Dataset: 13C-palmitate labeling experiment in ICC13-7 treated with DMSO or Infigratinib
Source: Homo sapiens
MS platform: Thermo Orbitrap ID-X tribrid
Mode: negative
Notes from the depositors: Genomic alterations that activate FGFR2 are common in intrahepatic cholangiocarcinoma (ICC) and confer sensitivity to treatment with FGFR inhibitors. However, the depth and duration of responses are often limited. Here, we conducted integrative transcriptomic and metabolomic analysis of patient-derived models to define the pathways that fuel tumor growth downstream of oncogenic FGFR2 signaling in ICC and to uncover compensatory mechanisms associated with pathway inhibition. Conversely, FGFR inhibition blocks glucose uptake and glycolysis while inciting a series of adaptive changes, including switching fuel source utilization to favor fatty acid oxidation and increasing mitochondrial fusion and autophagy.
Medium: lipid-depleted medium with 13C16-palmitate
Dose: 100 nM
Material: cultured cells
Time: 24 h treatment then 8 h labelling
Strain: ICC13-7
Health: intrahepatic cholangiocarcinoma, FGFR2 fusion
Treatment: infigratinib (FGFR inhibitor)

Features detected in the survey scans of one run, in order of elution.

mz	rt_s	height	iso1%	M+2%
100.002	1236	1.8e5	-	-
244.906	1238	1.0e6	-	-
138.942	1238	2.3e5	-	-
295.907	1238	1.3e5	-	-
100.986	1239	4.1e5	-	-
165.974	1239	9.9e4	-	-
134.973	1241	1.9e5	-	-
178.934	1241	1.8e5	-	-
462.868	1241	1.5e5	-	-
473.859	1241	1.1e5	-	-
144.976	1241	4.5e5	-	-
138.942	1243	3.4e5	-	-
165.973	1243	2.6e5	-	-
156.955	1243	1.1e5	-	-
375.882	1243	8.4e4	-	-
100.986	1244	1.1e6	-	-
166.958	1244	8.8e5	-	-
144.975	1244	8.0e5	-	-
165.973	1244	3.5e5	-	-
100.002	1244	2.7e5	5	-
138.941	1244	1.5e5	-	-
161.976	1244	1.4e5	-	-
134.973	1244	8.7e4	-	-
355.873	1245	8.8e5	-	-
350.870	1245	5.6e5	7	-
116.960	1245	4.5e5	-	-
160.949	1245	4.1e5	3	8
182.931	1245	3.8e5	-	-
178.934	1245	1.9e5	-	-
397.864	1245	1.8e5	-	-
156.955	1245	8.6e4	-	-
116.960	1246	1.6e5	-	-
138.942	1246	1.3e5	-	-
204.913	1248	1.7e6	-	-
416.842	1248	7.5e5	5	7
160.949	1248	5.3e5	2	6
116.960	1248	5.0e5	-	-
408.855	1248	4.8e5	-	-
500.824	1248	1.9e5	-	-
394.860	1248	1.4e5	-	-
439.855	1248	1.3e5	-	-
162.962	1248	9.0e4	11	-
160.950	1248	1.4e5	9	12
162.960	1250	1.0e6	1	-
310.878	1250	9.8e5	3	8
100.002	1250	4.7e5	3	-
165.973	1250	3.4e5	4	-
522.806	1250	2.9e5	-	-
456.834	1250	2.9e5	-	-
288.896	1250	2.8e5	-	-
372.878	1250	1.5e5	-	-
206.911	1250	1.1e5	-	-
461.836	1250	8.2e4	-	-
116.960	1251	5.1e5	-	-
138.942	1251	1.6e5	8	21
628.770	1252	2.2e5	-	-
287.912	1252	1.5e5	-	-
189.943	1252	1.4e5	-	-
562.798	1252	1.3e5	-	-
344.882	1252	1.0e5	-	-
432.816	1252	9.0e4	-	-
327.904	1252	8.9e4	-	-
100.986	1253	1.4e6	1	-
166.958	1253	1.2e6	-	-
162.960	1253	1.0e6	1	-
138.942	1253	3.6e5	3	9
116.960	1253	2.6e5	-	-
244.906	1254	1.2e6	2	6
397.864	1254	2.2e5	-	-
386.873	1254	1.2e5	-	-
302.891	1254	1.1e5	-	-
363.860	1257	1.6e5	-	-
143.991	1257	1.3e5	6	-
221.940	1257	1.1e5	-	-
100.985	1258	1.7e6	1	1
166.958	1258	1.4e6	2	4
165.973	1258	5.0e5	-	-
116.960	1258	2.6e5	1	-
160.949	1258	1.6e5	-	-
76.970	1259	6.3e5	-	-
116.960	1259	4.6e5	1	-
182.931	1259	3.7e5	-	-
375.869	1259	3.6e5	8	-
178.934	1259	2.0e5	-	-
145.979	1259	1.2e5	-	-
840.698	1259	1.1e5	-	-
162.960	1260	8.8e5	-	-
204.913	1261	1.6e6	-	-
161.976	1261	2.0e5	-	-
143.991	1261	1.7e5	5	-
428.864	1261	1.1e5	-	-
326.851	1261	8.2e4	-	-
100.002	1262	6.4e5	1	-
160.949	1262	5.4e5	-	-
165.973	1262	4.7e5	-	-
138.942	1262	3.7e5	-	-
134.973	1262	1.6e5	-	-
408.855	1264	5.6e5	11	-
116.960	1264	3.7e5	0	5
178.934	1264	1.5e5	-	-
